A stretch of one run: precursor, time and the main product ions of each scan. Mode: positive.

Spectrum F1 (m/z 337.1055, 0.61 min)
m=96.0464 i=5
m=121.0638 i=11
m=190.0300 i=5
m=199.0919 i=5
m=206.0195 i=7
m=257.1440 i=5
m=299.1840 i=5
m=309.1556 i=6
m=335.2089 i=8
m=337.1054 i=100

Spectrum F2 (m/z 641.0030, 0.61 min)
m=278.9882 i=31
m=287.9523 i=39
m=351.9707 i=32
m=443.4917 i=34
m=546.1246 i=38
m=558.2390 i=36
m=573.7454 i=29
m=597.9415 i=32
m=602.0280 i=100
m=641.0067 i=90

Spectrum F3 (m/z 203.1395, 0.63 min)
m=86.0964 i=24
m=99.0932 i=10
m=120.0575 i=8
m=120.0794 i=9
m=126.0314 i=9
m=126.0594 i=11
m=132.1007 i=100
m=144.0946 i=10
m=156.1406 i=37
m=203.1414 i=64

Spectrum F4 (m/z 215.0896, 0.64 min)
m=116.0719 i=22
m=131.0883 i=6
m=140.0986 i=11
m=160.0383 i=7
m=166.9912 i=7
m=170.0476 i=7
m=192.9662 i=7
m=195.0161 i=7
m=198.1918 i=6
m=215.0895 i=100

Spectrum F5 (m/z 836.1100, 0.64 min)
m=215.0913 i=100
m=216.0873 i=13
m=293.9163 i=6
m=295.1755 i=6
m=341.3157 i=6
m=622.0281 i=15
m=644.0162 i=34
m=645.0336 i=7
m=660.1124 i=6
m=770.6558 i=6

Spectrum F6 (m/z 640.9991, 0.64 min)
m=226.0506 i=22
m=226.9111 i=18
m=242.0396 i=18
m=245.0887 i=19
m=269.9364 i=48
m=290.9316 i=20
m=369.1740 i=22
m=488.1247 i=33
m=602.0210 i=100
m=640.9924 i=83

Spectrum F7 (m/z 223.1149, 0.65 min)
m=118.0661 i=2
m=119.0723 i=9
m=120.0817 i=2
m=129.0719 i=2
m=143.0716 i=3
m=158.0975 i=15
m=176.1065 i=100
m=177.1114 i=18
m=223.1157 i=5

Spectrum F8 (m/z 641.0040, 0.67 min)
m=227.1094 i=13
m=247.9487 i=17
m=337.7054 i=15
m=393.9421 i=14
m=490.1035 i=19
m=508.4649 i=14
m=571.2389 i=14
m=602.0224 i=37
m=635.6667 i=14
m=640.9958 i=100

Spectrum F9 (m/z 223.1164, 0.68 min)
m=118.0640 i=3
m=119.0714 i=16
m=120.0785 i=3
m=130.0645 i=3
m=143.0728 i=3
m=158.0957 i=17
m=159.0990 i=2
m=176.1068 i=100
m=177.1101 i=14
m=223.1176 i=4

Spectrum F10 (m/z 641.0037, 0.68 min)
m=136.0006 i=10
m=242.0278 i=10
m=302.0265 i=11
m=371.2151 i=12
m=405.7035 i=11
m=440.2803 i=10
m=505.1555 i=11
m=547.1714 i=11
m=602.0234 i=70
m=641.0022 i=100

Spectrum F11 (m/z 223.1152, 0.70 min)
m=118.0644 i=4
m=119.0718 i=11
m=120.0774 i=2
m=129.0703 i=3
m=143.0732 i=2
m=158.0970 i=19
m=176.1068 i=100
m=177.1106 i=12
m=223.1136 i=3

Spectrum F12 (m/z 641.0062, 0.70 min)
m=280.0828 i=20
m=299.9563 i=22
m=309.7919 i=24
m=309.9860 i=21
m=415.9951 i=22
m=431.1348 i=19
m=517.9970 i=29
m=582.0191 i=34
m=602.0175 i=100
m=641.0082 i=99

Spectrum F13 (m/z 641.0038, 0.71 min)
m=168.0665 i=8
m=230.9364 i=8
m=231.0375 i=9
m=254.1221 i=9
m=304.8889 i=8
m=378.4643 i=8
m=521.9963 i=9
m=561.1982 i=9
m=602.0394 i=40
m=641.0048 i=100

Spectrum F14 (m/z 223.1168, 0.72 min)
m=119.0730 i=8
m=158.0957 i=15
m=176.1071 i=100
m=177.1095 i=13
m=223.1160 i=7

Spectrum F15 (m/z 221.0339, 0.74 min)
m=117.0585 i=3
m=118.0643 i=3
m=119.0730 i=10
m=143.0757 i=3
m=158.0962 i=19
m=176.1078 i=100
m=177.1114 i=9

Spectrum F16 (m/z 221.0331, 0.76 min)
m=117.0581 i=3
m=118.0656 i=4
m=119.0725 i=12
m=143.0741 i=2
m=149.0599 i=3
m=158.0953 i=13
m=159.0977 i=5
m=176.1070 i=100
m=177.1122 i=6
m=221.0332 i=3

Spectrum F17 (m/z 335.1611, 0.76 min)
m=116.0708 i=17
m=123.0554 i=26
m=132.1040 i=16
m=135.0673 i=34
m=177.0985 i=16
m=187.1447 i=22
m=192.1046 i=73
m=193.8532 i=17
m=275.0394 i=16
m=335.1643 i=100

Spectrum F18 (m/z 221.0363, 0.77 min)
m=118.0730 i=4
m=119.0712 i=8
m=132.0784 i=3
m=143.0733 i=5
m=158.0956 i=19
m=176.0560 i=4
m=176.1078 i=100
m=177.1141 i=6
m=200.0705 i=4
m=202.0915 i=3

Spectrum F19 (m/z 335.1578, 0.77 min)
m=86.0979 i=25
m=135.0676 i=26
m=146.0608 i=25
m=148.0298 i=24
m=192.1020 i=56
m=198.1099 i=33
m=205.1079 i=22
m=265.0575 i=26
m=333.1994 i=37
m=335.1603 i=100

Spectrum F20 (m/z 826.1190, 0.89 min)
m=146.0612 i=12
m=188.0671 i=12
m=189.0758 i=5
m=205.0963 i=38
m=215.0774 i=6
m=540.0105 i=7
m=622.0302 i=100
m=623.0298 i=7
m=644.0146 i=8
m=747.0075 i=5

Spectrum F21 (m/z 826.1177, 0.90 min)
m=146.0598 i=8
m=188.0692 i=36
m=203.0516 i=5
m=205.0964 i=36
m=206.0938 i=4
m=413.9778 i=6
m=540.0023 i=7
m=622.0262 i=100
m=623.0385 i=15
m=644.0175 i=12

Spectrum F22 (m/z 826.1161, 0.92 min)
m=188.0706 i=22
m=203.0551 i=4
m=205.0965 i=23
m=455.9856 i=3
m=540.0017 i=5
m=622.0282 i=100
m=623.0327 i=15
m=624.0450 i=3
m=644.0121 i=6
m=645.0044 i=4

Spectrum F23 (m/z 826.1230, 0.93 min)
m=146.0628 i=5
m=188.0695 i=21
m=205.0970 i=20
m=413.9727 i=5
m=477.9812 i=5
m=540.0062 i=8
m=621.9280 i=6
m=622.0289 i=100
m=623.0309 i=14
m=643.9788 i=4

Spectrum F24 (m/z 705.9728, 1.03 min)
m=84.9592 i=20
m=395.7198 i=10
m=455.9793 i=10
m=504.0561 i=10
m=578.6149 i=9
m=602.0139 i=16
m=644.0090 i=100
m=644.9991 i=9
m=657.9863 i=10
m=698.0366 i=9

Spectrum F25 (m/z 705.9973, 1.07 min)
m=235.0310 i=7
m=308.0963 i=7
m=455.9956 i=7
m=582.0239 i=9
m=596.8581 i=7
m=602.0240 i=8
m=622.0280 i=7
m=643.9136 i=12
m=644.0077 i=100
m=645.0032 i=13

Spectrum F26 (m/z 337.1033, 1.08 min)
m=129.1005 i=4
m=130.0489 i=4
m=130.0644 i=11
m=182.0811 i=5
m=200.9894 i=4
m=253.3068 i=6
m=277.0452 i=5
m=315.8873 i=4
m=319.1462 i=4
m=337.1037 i=100

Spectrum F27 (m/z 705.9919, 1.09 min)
m=298.1173 i=11
m=376.9731 i=9
m=405.9218 i=7
m=602.0274 i=26
m=622.0218 i=15
m=641.0153 i=8
m=644.0099 i=100
m=644.9637 i=11
m=645.0238 i=21
m=705.9834 i=72

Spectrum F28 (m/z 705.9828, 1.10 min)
m=252.0313 i=11
m=441.8792 i=12
m=552.1133 i=11
m=602.0244 i=31
m=603.0246 i=14
m=644.0140 i=100
m=645.0074 i=9
m=677.9880 i=9
m=686.9843 i=9
m=705.9884 i=47

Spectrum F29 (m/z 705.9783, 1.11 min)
m=204.0885 i=6
m=353.9558 i=5
m=399.0766 i=4
m=537.0175 i=4
m=602.0245 i=7
m=622.0312 i=12
m=644.0070 i=100
m=645.0291 i=9
m=685.9801 i=4
m=705.9768 i=42

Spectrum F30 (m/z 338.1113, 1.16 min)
m=130.0643 i=38
m=151.1302 i=18
m=176.0263 i=18
m=192.1029 i=32
m=193.1065 i=41
m=203.0233 i=18
m=257.1270 i=17
m=260.1557 i=19
m=295.0164 i=18
m=338.1093 i=100

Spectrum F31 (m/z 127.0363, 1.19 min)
m=84.9574 i=57
m=102.9731 i=9
m=104.9082 i=5
m=114.0426 i=6
m=116.0009 i=5
m=120.9834 i=10
m=123.0384 i=7
m=127.0397 i=100

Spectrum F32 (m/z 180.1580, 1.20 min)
m=82.9459 i=38
m=107.0472 i=27
m=110.0807 i=36
m=134.0156 i=36
m=140.0580 i=37
m=145.0370 i=27
m=156.0445 i=38
m=157.9772 i=24
m=174.0315 i=24
m=180.1586 i=100

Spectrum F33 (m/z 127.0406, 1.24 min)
m=84.0449 i=6
m=84.9465 i=17
m=84.9595 i=75
m=85.9624 i=5
m=99.0948 i=8
m=102.9696 i=14
m=109.0280 i=11
m=111.0433 i=8
m=116.0299 i=9
m=127.0393 i=100

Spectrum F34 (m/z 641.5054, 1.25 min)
m=171.1186 i=24
m=196.1162 i=21
m=246.9208 i=23
m=371.9641 i=31
m=479.9908 i=21
m=499.2766 i=25
m=508.8811 i=24
m=602.0209 i=100
m=603.0302 i=33
m=641.4988 i=83

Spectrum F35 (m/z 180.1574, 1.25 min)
m=105.0334 i=12
m=109.0772 i=100
m=110.0776 i=12
m=136.0779 i=12
m=139.0063 i=17
m=151.1489 i=19
m=157.9743 i=17
m=162.9388 i=15
m=164.0734 i=19
m=180.1590 i=66

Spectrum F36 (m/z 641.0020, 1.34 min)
m=247.0665 i=10
m=459.9509 i=11
m=477.2292 i=12
m=517.9963 i=11
m=540.0139 i=12
m=562.0076 i=19
m=580.2271 i=10
m=602.0275 i=43
m=604.0255 i=11
m=641.0025 i=100

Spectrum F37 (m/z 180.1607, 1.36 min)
m=95.9717 i=11
m=100.9166 i=13
m=109.0751 i=100
m=113.9847 i=15
m=123.0898 i=12
m=132.0264 i=11
m=141.9518 i=19
m=163.0852 i=17

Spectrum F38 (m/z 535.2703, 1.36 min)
m=161.0906 i=9
m=171.0755 i=16
m=172.0767 i=9
m=173.0927 i=20
m=221.1300 i=9
m=242.1126 i=12
m=260.1379 i=10
m=343.1647 i=9
m=441.2433 i=10
m=535.2700 i=100

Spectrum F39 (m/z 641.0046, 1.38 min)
m=228.9689 i=28
m=270.0090 i=23
m=350.9586 i=26
m=353.9435 i=26
m=441.1983 i=22
m=459.9821 i=19
m=582.0189 i=35
m=600.9736 i=19
m=602.0247 i=79
m=641.0024 i=100

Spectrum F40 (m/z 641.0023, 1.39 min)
m=394.1674 i=7
m=499.9939 i=9
m=562.0178 i=6
m=569.4716 i=7
m=582.0198 i=20
m=602.0204 i=57
m=614.1378 i=6
m=617.9651 i=9
m=622.0168 i=12
m=641.0035 i=100

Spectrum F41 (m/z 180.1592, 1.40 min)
m=109.0745 i=100
m=111.0805 i=26
m=135.1137 i=32
m=137.0376 i=49
m=155.9767 i=26
m=163.0345 i=46
m=163.0935 i=42
m=164.0449 i=26
m=180.1562 i=93

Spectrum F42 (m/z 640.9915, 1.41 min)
m=332.2311 i=7
m=393.9632 i=8
m=455.9861 i=9
m=519.1420 i=7
m=542.0212 i=8
m=582.0056 i=7
m=602.0132 i=24
m=603.0258 i=7
m=623.9592 i=7
m=640.9990 i=100

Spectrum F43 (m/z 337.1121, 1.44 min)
m=108.0502 i=32
m=117.0402 i=25
m=129.0982 i=25
m=178.8964 i=37
m=206.1166 i=100
m=207.1271 i=34
m=223.0089 i=33
m=326.8188 i=29
m=331.2159 i=38
m=332.2169 i=80

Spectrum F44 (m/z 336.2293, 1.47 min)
m=114.0919 i=16
m=130.0589 i=19
m=206.1187 i=93
m=207.1215 i=18
m=217.9600 i=14
m=248.8977 i=19
m=279.0555 i=18
m=331.2133 i=18
m=332.1381 i=17
m=336.2315 i=100

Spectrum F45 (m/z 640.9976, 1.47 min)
m=233.1602 i=11
m=307.9472 i=14
m=311.9533 i=15
m=469.0158 i=13
m=520.0054 i=13
m=523.2661 i=12
m=541.8945 i=13
m=602.0224 i=100
m=603.0275 i=20
m=624.2625 i=15

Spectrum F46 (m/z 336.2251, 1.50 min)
m=111.0758 i=17
m=206.1168 i=100
m=235.0245 i=17
m=288.9961 i=16
m=291.1321 i=16
m=303.9375 i=18
m=307.1370 i=17
m=313.2031 i=21
m=317.1644 i=18
m=336.2245 i=77

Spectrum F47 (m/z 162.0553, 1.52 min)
m=84.9584 i=7
m=101.1002 i=8
m=110.9732 i=7
m=116.0020 i=7
m=126.0660 i=7
m=127.0421 i=9
m=133.0912 i=11
m=135.0620 i=7
m=139.9854 i=14
m=162.0573 i=100

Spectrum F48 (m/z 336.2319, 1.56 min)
m=116.9250 i=8
m=130.0915 i=7
m=206.1158 i=55
m=258.8928 i=7
m=264.0263 i=8
m=266.9634 i=13
m=274.1170 i=8
m=282.0255 i=12
m=334.1887 i=9
m=336.2307 i=100

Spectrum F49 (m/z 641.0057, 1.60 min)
m=473.1751 i=14
m=500.1037 i=12
m=518.0013 i=13
m=561.2646 i=14
m=582.0109 i=14
m=601.9724 i=15
m=602.0206 i=87
m=606.3979 i=13
m=622.0328 i=13
m=641.0065 i=100

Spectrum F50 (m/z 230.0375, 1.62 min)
m=97.1031 i=8
m=110.0754 i=8
m=111.0465 i=11
m=112.0755 i=16
m=116.0681 i=11
m=140.1085 i=8
m=150.0223 i=7
m=169.0501 i=11
m=210.9052 i=10
m=230.0402 i=100

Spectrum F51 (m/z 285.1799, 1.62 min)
m=135.1143 i=5
m=142.1221 i=100
m=143.1262 i=12
m=144.0621 i=5
m=170.9931 i=5
m=202.0144 i=5
m=265.2588 i=5
m=280.9145 i=5
m=282.0189 i=6
m=285.1832 i=51

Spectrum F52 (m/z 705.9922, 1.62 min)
m=138.0559 i=12
m=347.9933 i=7
m=465.0538 i=10
m=474.9215 i=7
m=602.0231 i=15
m=622.0284 i=10
m=644.0134 i=100
m=645.0139 i=16
m=646.0103 i=8
m=697.9960 i=8

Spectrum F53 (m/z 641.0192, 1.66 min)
m=204.0867 i=42
m=226.8872 i=17
m=250.2837 i=21
m=331.1943 i=18
m=401.4246 i=17
m=518.0078 i=21
m=601.9848 i=22
m=602.0236 i=100
m=603.0224 i=22
m=639.3360 i=28

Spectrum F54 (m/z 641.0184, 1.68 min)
m=248.9792 i=32
m=475.6662 i=16
m=518.0037 i=15
m=521.2199 i=15
m=522.0109 i=17
m=582.0248 i=21
m=602.0229 i=100
m=603.0206 i=16
m=622.0327 i=24
m=639.3372 i=45

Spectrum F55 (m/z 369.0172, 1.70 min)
m=95.0741 i=72
m=98.1015 i=68
m=129.0505 i=65
m=212.9099 i=85
m=247.9344 i=100
m=279.0793 i=65
m=319.1306 i=60
m=324.1873 i=60
m=349.0072 i=82
m=360.0110 i=72

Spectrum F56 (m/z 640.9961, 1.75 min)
m=371.9734 i=17
m=518.0004 i=23
m=533.1866 i=18
m=562.0033 i=27
m=571.0843 i=18
m=602.0173 i=100
m=610.0694 i=17
m=635.9561 i=17
m=637.9757 i=17
m=639.3312 i=32

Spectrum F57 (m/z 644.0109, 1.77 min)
m=333.1478 i=2
m=581.9462 i=2
m=582.0270 i=2
m=602.0335 i=5
m=641.0054 i=13
m=641.2706 i=2
m=641.5051 i=4
m=641.7017 i=2
m=642.0020 i=2
m=644.0104 i=100

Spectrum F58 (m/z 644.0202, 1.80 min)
m=311.9523 i=3
m=455.9942 i=3
m=562.0212 i=3
m=602.0258 i=18
m=622.0145 i=4
m=637.9844 i=4
m=640.9532 i=3
m=641.0026 i=24
m=641.5054 i=6
m=644.0125 i=100

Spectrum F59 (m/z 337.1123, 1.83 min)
m=120.0803 i=100
m=126.0463 i=48
m=187.8317 i=74
m=190.9612 i=52
m=215.1490 i=70
m=277.1211 i=50
m=290.0796 i=52
m=311.6606 i=56
m=329.9734 i=50
m=331.2109 i=83

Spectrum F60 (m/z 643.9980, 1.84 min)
m=126.0548 i=25
m=144.0647 i=42
m=254.9464 i=29
m=328.0139 i=26
m=537.9929 i=26
m=539.6693 i=25
m=601.9708 i=29
m=602.0233 i=97
m=640.9986 i=100
m=641.3177 i=31

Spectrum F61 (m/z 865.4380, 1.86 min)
m=186.0774 i=28
m=204.0945 i=26
m=224.1038 i=14
m=284.1626 i=26
m=415.2177 i=15
m=582.2955 i=14
m=655.8026 i=14
m=698.3623 i=15
m=698.6148 i=14
m=865.4354 i=100

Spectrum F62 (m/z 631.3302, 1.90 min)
m=159.1114 i=18
m=186.0754 i=7
m=187.1069 i=23
m=202.1256 i=9
m=245.1142 i=100
m=286.1801 i=13
m=346.1639 i=23
m=369.2129 i=8
m=387.2283 i=18
m=631.3352 i=59

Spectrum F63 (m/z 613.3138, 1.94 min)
m=157.0954 i=12
m=171.0774 i=18
m=173.0925 i=20
m=204.0817 i=13
m=398.2014 i=18
m=405.7115 i=14
m=416.2153 i=28
m=535.7670 i=16
m=604.3058 i=12
m=613.3185 i=100

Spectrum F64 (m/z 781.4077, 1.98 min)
m=138.0544 i=12
m=187.1082 i=74
m=258.1502 i=12
m=355.2036 i=16
m=356.1978 i=14
m=367.1942 i=16
m=553.2925 i=25
m=595.3017 i=12
m=622.0291 i=24
m=781.4037 i=100

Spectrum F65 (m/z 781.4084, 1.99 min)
m=171.1142 i=6
m=181.1006 i=7
m=187.1088 i=24
m=199.1080 i=18
m=355.2010 i=17
m=356.1998 i=6
m=367.1995 i=13
m=553.2952 i=15
m=622.0245 i=6
m=781.4119 i=100

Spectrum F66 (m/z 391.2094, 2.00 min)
m=149.0208 i=9
m=171.1152 i=18
m=187.1066 i=100
m=188.1104 i=11
m=199.1095 i=26
m=201.1235 i=18
m=210.0826 i=9
m=229.1155 i=24
m=240.1419 i=8
m=367.1974 i=38

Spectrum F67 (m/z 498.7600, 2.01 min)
m=129.1435 i=12
m=131.0830 i=24
m=138.0530 i=13
m=159.0728 i=22
m=201.1293 i=12
m=217.1214 i=15
m=369.2088 i=13
m=419.7262 i=100
m=420.2281 i=28
m=420.7277 i=16

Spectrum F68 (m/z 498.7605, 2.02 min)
m=131.0818 i=15
m=159.0764 i=36
m=159.1111 i=17
m=187.1104 i=15
m=201.1247 i=13
m=213.0872 i=15
m=217.0900 i=13
m=419.7257 i=100
m=420.2266 i=59
m=498.7563 i=15

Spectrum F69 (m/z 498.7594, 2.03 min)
m=131.0823 i=18
m=217.1185 i=18
m=369.2138 i=11
m=375.1907 i=12
m=387.2248 i=21
m=419.7229 i=100
m=420.2215 i=50
m=420.7296 i=20
m=481.1979 i=10
m=498.7641 i=18

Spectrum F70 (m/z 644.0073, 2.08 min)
m=217.1202 i=5
m=314.1736 i=16
m=531.1395 i=4
m=540.0149 i=4
m=555.1904 i=4
m=602.0179 i=15
m=641.0071 i=24
m=641.3513 i=9
m=641.5035 i=5
m=644.0098 i=100

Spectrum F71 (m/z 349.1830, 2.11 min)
m=151.0938 i=7
m=170.9449 i=9
m=183.0602 i=11
m=193.1061 i=8
m=197.0751 i=11
m=250.1124 i=7
m=255.0819 i=8
m=271.9281 i=10
m=309.9609 i=8
m=349.1866 i=100

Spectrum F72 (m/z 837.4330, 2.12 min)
m=128.1081 i=24
m=181.0976 i=19
m=187.1058 i=36
m=199.1105 i=45
m=204.0898 i=26
m=285.1416 i=19
m=355.1969 i=26
m=367.1981 i=24
m=553.3017 i=25
m=837.4309 i=100

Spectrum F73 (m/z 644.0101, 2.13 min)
m=204.0855 i=9
m=228.9740 i=6
m=378.9629 i=5
m=462.1838 i=4
m=539.9935 i=4
m=542.0018 i=5
m=602.0197 i=27
m=641.0042 i=30
m=641.4901 i=5
m=644.0141 i=100

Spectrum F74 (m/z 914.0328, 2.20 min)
m=126.0548 i=7
m=138.0546 i=8
m=292.9820 i=10
m=293.0140 i=100
m=294.0220 i=15
m=295.0067 i=15
m=311.0192 i=14
m=635.3925 i=8
m=644.0062 i=14
m=886.9760 i=8

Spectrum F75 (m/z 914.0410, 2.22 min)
m=156.0152 i=6
m=204.0836 i=6
m=292.9810 i=8
m=293.0144 i=100
m=294.0148 i=27
m=295.0189 i=10
m=311.0251 i=6
m=312.0352 i=5
m=619.3715 i=6
m=644.0064 i=18

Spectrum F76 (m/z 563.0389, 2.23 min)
m=192.1166 i=4
m=263.1411 i=6
m=271.0278 i=7
m=293.0140 i=100
m=294.0176 i=8
m=295.0135 i=18
m=296.0173 i=7
m=311.0244 i=24
m=312.0225 i=5
m=408.2731 i=5

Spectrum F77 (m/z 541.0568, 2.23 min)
m=156.0117 i=33
m=157.0148 i=6
m=204.0899 i=7
m=206.1135 i=8
m=271.0334 i=100
m=272.0324 i=20
m=273.0284 i=16
m=319.0920 i=6
m=363.0146 i=6
m=406.2250 i=6

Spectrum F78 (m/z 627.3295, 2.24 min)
m=212.9145 i=6
m=247.9311 i=7
m=331.9538 i=9
m=351.9649 i=6
m=478.9977 i=7
m=480.0014 i=6
m=542.0147 i=11
m=623.0300 i=11
m=624.0340 i=100
m=625.0424 i=19

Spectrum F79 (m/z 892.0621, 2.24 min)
m=156.0134 i=15
m=186.0748 i=4
m=186.9643 i=4
m=271.0305 i=70
m=272.0320 i=7
m=273.0336 i=5
m=540.0054 i=11
m=558.0234 i=9
m=622.0298 i=100
m=623.0339 i=9

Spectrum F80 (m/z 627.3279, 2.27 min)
m=171.0757 i=6
m=247.9346 i=7
m=290.9276 i=9
m=398.2036 i=6
m=416.2120 i=6
m=477.9952 i=5
m=542.0042 i=5
m=623.0320 i=7
m=624.0362 i=100
m=625.0442 i=10

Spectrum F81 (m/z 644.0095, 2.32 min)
m=126.0620 i=4
m=230.1427 i=5
m=254.9290 i=4
m=561.9946 i=5
m=602.0220 i=15
m=603.0176 i=5
m=637.9755 i=4
m=641.0066 i=26
m=641.2142 i=4
m=644.0100 i=100

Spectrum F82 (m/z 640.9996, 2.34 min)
m=138.0525 i=11
m=371.0688 i=11
m=460.1640 i=13
m=479.1636 i=10
m=490.2667 i=9
m=539.9952 i=14
m=582.0104 i=14
m=602.0247 i=51
m=632.2947 i=9
m=641.0043 i=100

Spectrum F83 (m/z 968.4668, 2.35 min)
m=126.0548 i=22
m=138.0563 i=19
m=144.0653 i=19
m=186.0782 i=18
m=203.1062 i=22
m=204.0872 i=100
m=463.8445 i=14
m=623.0339 i=14
m=682.3323 i=30
m=866.9417 i=20

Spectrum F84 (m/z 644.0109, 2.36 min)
m=204.0852 i=8
m=215.1398 i=9
m=427.2174 i=7
m=552.1541 i=5
m=602.0294 i=20
m=641.0151 i=19
m=641.3607 i=7
m=641.5023 i=6
m=642.3543 i=5
m=644.0106 i=100

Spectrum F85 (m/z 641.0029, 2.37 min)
m=215.1405 i=48
m=216.1462 i=12
m=271.9308 i=13
m=308.8541 i=13
m=322.1560 i=15
m=413.2385 i=18
m=457.9791 i=13
m=591.2957 i=16
m=602.0198 i=48
m=641.0035 i=100

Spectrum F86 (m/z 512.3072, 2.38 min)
m=116.0736 i=11
m=171.1136 i=21
m=215.1350 i=9
m=280.1679 i=8
m=296.1915 i=11
m=298.1725 i=25
m=397.2462 i=31
m=398.2578 i=12
m=470.1179 i=10
m=512.3099 i=100

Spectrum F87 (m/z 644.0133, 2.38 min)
m=144.0639 i=8
m=204.0862 i=3
m=215.1387 i=3
m=331.9357 i=3
m=562.0034 i=4
m=602.0290 i=12
m=622.7941 i=3
m=641.0001 i=24
m=641.5024 i=7
m=644.0083 i=100

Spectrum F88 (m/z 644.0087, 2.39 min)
m=204.0877 i=7
m=518.0123 i=4
m=562.0035 i=3
m=602.0204 i=11
m=602.2245 i=4
m=622.0244 i=4
m=641.0027 i=23
m=641.3441 i=3
m=641.5063 i=12
m=644.0114 i=100

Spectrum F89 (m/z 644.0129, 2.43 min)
m=154.0824 i=7
m=199.1020 i=7
m=288.0048 i=8
m=489.4413 i=7
m=582.0119 i=7
m=602.0269 i=24
m=622.0468 i=10
m=641.0050 i=33
m=641.5117 i=12
m=644.0106 i=100

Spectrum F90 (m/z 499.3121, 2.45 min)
m=142.1225 i=100
m=147.0439 i=13
m=175.0614 i=11
m=211.0504 i=11
m=217.1173 i=63
m=218.1216 i=27
m=255.2076 i=22
m=283.1997 i=22
m=496.2908 i=13
m=499.3114 i=16

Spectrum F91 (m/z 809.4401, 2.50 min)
m=199.1115 i=9
m=200.1130 i=5
m=209.0895 i=5
m=215.1392 i=26
m=229.1121 i=5
m=324.1666 i=5
m=367.1966 i=10
m=383.2308 i=19
m=581.3311 i=11
m=809.4390 i=100

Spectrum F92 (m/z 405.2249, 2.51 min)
m=169.1014 i=14
m=171.1226 i=17
m=176.1072 i=15
m=181.0949 i=15
m=199.1061 i=49
m=201.1239 i=23
m=215.1414 i=100
m=216.1495 i=23
m=229.1208 i=31
m=367.1961 i=15

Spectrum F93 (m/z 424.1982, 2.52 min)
m=210.1036 i=10
m=229.1485 i=8
m=264.0085 i=13
m=283.0799 i=8
m=288.1302 i=32
m=374.0216 i=9
m=387.1765 i=9
m=409.4883 i=11
m=421.1753 i=10
m=424.1964 i=100

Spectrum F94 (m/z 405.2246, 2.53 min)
m=171.1126 i=13
m=181.0943 i=22
m=201.1276 i=36
m=215.1379 i=100
m=229.1146 i=16
m=291.1686 i=12
m=367.2020 i=27
m=367.2554 i=11
m=383.2534 i=11
m=403.1891 i=13

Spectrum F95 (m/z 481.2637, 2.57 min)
m=162.0421 i=7
m=175.1505 i=10
m=186.9146 i=7
m=206.0489 i=8
m=289.1464 i=10
m=365.0920 i=9
m=393.2982 i=8
m=428.3907 i=7
m=454.1352 i=7
m=481.2628 i=100

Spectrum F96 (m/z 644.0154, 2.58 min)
m=213.1359 i=6
m=244.7619 i=7
m=409.6804 i=6
m=582.0175 i=10
m=602.0218 i=21
m=622.0317 i=15
m=637.9788 i=10
m=640.9995 i=27
m=641.5034 i=7
m=644.0132 i=100

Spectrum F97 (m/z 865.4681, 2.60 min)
m=181.1008 i=12
m=215.1391 i=36
m=216.1417 i=15
m=285.1534 i=11
m=339.1981 i=10
m=367.2018 i=13
m=383.2340 i=23
m=581.3331 i=21
m=651.3195 i=11
m=865.4703 i=100

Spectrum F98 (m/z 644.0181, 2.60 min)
m=86.0967 i=4
m=204.0873 i=5
m=213.1179 i=6
m=227.9798 i=4
m=383.1305 i=6
m=393.1020 i=4
m=602.0220 i=9
m=617.9072 i=5
m=641.0088 i=20
m=644.0100 i=100

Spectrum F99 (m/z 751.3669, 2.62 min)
m=138.0542 i=100
m=168.0695 i=28
m=186.0728 i=11
m=199.1069 i=11
m=204.0892 i=47
m=294.1806 i=11
m=366.1405 i=73
m=367.1426 i=10
m=545.2955 i=20
m=546.3025 i=9

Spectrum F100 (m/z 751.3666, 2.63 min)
m=126.0557 i=13
m=138.0552 i=34
m=168.0658 i=34
m=181.0986 i=22
m=186.0761 i=18
m=199.1087 i=9
m=204.0866 i=37
m=366.1389 i=100
m=367.1435 i=12
m=545.3005 i=22

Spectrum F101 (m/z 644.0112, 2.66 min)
m=125.9946 i=4
m=455.9886 i=3
m=569.7366 i=4
m=577.8979 i=4
m=581.9888 i=3
m=582.0248 i=3
m=602.0205 i=9
m=640.9998 i=25
m=641.5018 i=4
m=644.0127 i=100

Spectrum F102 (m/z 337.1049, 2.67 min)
m=109.0298 i=5
m=120.0846 i=9
m=142.1238 i=13
m=177.0703 i=5
m=207.1470 i=5
m=236.0399 i=7
m=241.1157 i=6
m=290.1231 i=7
m=319.1304 i=9
m=337.1076 i=100

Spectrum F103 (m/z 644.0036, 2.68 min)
m=204.0859 i=3
m=367.2007 i=2
m=413.1858 i=2
m=538.0127 i=2
m=602.0158 i=10
m=603.0190 i=3
m=620.4428 i=3
m=641.0046 i=29
m=641.5043 i=7
m=644.0116 i=100

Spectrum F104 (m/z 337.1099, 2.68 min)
m=128.1102 i=43
m=150.0928 i=35
m=157.0155 i=34
m=170.0088 i=35
m=176.1077 i=100
m=245.0914 i=35
m=252.0914 i=36
m=270.1237 i=37
m=292.0663 i=37
m=321.0965 i=40

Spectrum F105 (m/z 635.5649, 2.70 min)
m=145.0336 i=8
m=235.9475 i=10
m=303.0526 i=22
m=332.1011 i=8
m=335.0716 i=8
m=377.0112 i=12
m=395.0232 i=13
m=544.3456 i=8
m=622.0415 i=35
m=633.1427 i=100

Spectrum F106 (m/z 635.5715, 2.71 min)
m=229.0470 i=15
m=331.1007 i=28
m=334.0589 i=20
m=377.0066 i=24
m=395.0285 i=25
m=475.9878 i=16
m=579.4670 i=16
m=602.0303 i=16
m=622.0251 i=36
m=633.1432 i=100

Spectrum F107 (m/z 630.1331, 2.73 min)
m=85.0275 i=58
m=303.0561 i=83
m=331.1012 i=100
m=332.1073 i=22
m=377.0282 i=54
m=395.0297 i=57
m=487.0800 i=21
m=559.2663 i=25
m=568.6589 i=23
m=630.1307 i=54

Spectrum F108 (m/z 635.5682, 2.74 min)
m=219.0150 i=5
m=303.0547 i=14
m=325.0287 i=6
m=331.1025 i=18
m=334.0644 i=41
m=377.0197 i=10
m=395.0360 i=11
m=622.0253 i=33
m=633.0703 i=6
m=633.1415 i=100

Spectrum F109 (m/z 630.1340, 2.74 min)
m=182.0470 i=25
m=215.1358 i=30
m=303.0495 i=33
m=331.1045 i=100
m=377.0168 i=37
m=395.0320 i=42
m=560.7679 i=23
m=622.0230 i=41
m=628.3908 i=24
m=630.1258 i=54

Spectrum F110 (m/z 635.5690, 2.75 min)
m=303.0529 i=11
m=331.0994 i=21
m=334.0625 i=38
m=335.0637 i=13
m=377.0259 i=10
m=395.0291 i=10
m=554.7843 i=10
m=622.0354 i=44
m=623.0233 i=10
m=633.1420 i=100

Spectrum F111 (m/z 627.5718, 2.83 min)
m=246.9160 i=6
m=287.0575 i=11
m=326.0665 i=14
m=331.9532 i=7
m=361.0199 i=11
m=622.0240 i=20
m=623.9641 i=6
m=624.0341 i=100
m=624.9810 i=6
m=625.0273 i=15

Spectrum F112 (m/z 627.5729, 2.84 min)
m=183.9569 i=5
m=245.9452 i=8
m=247.9355 i=7
m=266.9585 i=6
m=332.9555 i=6
m=560.0273 i=5
m=622.0336 i=12
m=623.0294 i=9
m=624.0359 i=100
m=625.0349 i=31

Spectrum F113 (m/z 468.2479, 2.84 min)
m=119.0506 i=21
m=147.0426 i=33
m=177.0545 i=77
m=192.0144 i=17
m=234.1144 i=20
m=245.1455 i=19
m=274.1918 i=16
m=292.2023 i=36
m=322.2152 i=41
m=468.2530 i=100

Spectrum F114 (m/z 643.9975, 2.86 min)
m=213.1299 i=26
m=317.1467 i=29
m=551.1994 i=23
m=602.0250 i=47
m=606.8746 i=24
m=622.1950 i=24
m=640.9979 i=100
m=641.3041 i=28
m=641.5355 i=27
m=642.2578 i=34

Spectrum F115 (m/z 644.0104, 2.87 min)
m=126.0557 i=4
m=204.0860 i=4
m=389.9764 i=4
m=458.8519 i=3
m=490.5257 i=4
m=602.0215 i=17
m=637.7712 i=4
m=641.0014 i=42
m=641.5046 i=20
m=644.0134 i=100

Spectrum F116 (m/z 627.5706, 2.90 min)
m=212.9198 i=7
m=317.0645 i=23
m=318.0698 i=8
m=326.0689 i=16
m=361.0270 i=8
m=379.0362 i=7
m=457.9859 i=7
m=622.0259 i=19
m=624.0359 i=100
m=625.0360 i=19

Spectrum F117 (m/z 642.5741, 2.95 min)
m=317.0727 i=23
m=391.0341 i=60
m=409.0427 i=31
m=498.0225 i=23
m=538.0216 i=25
m=582.0109 i=24
m=602.0186 i=74
m=603.0667 i=25
m=622.0288 i=80
m=641.0056 i=100

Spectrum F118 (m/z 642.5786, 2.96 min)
m=204.0857 i=28
m=371.9648 i=17
m=529.1245 i=16
m=562.0137 i=19
m=582.0286 i=23
m=602.0200 i=100
m=603.0342 i=33
m=622.0372 i=22
m=640.3417 i=16
m=641.0019 i=100

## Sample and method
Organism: Homo sapiens
Acquired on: impact
Sample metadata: time: day 12; clinical group: healthy; material: feces; method: C18 reverse phase, ESI positive, Maxis Impact HD; extract: ethanol-water (9:1)
Dataset: Malawi Legume Study
MassIVE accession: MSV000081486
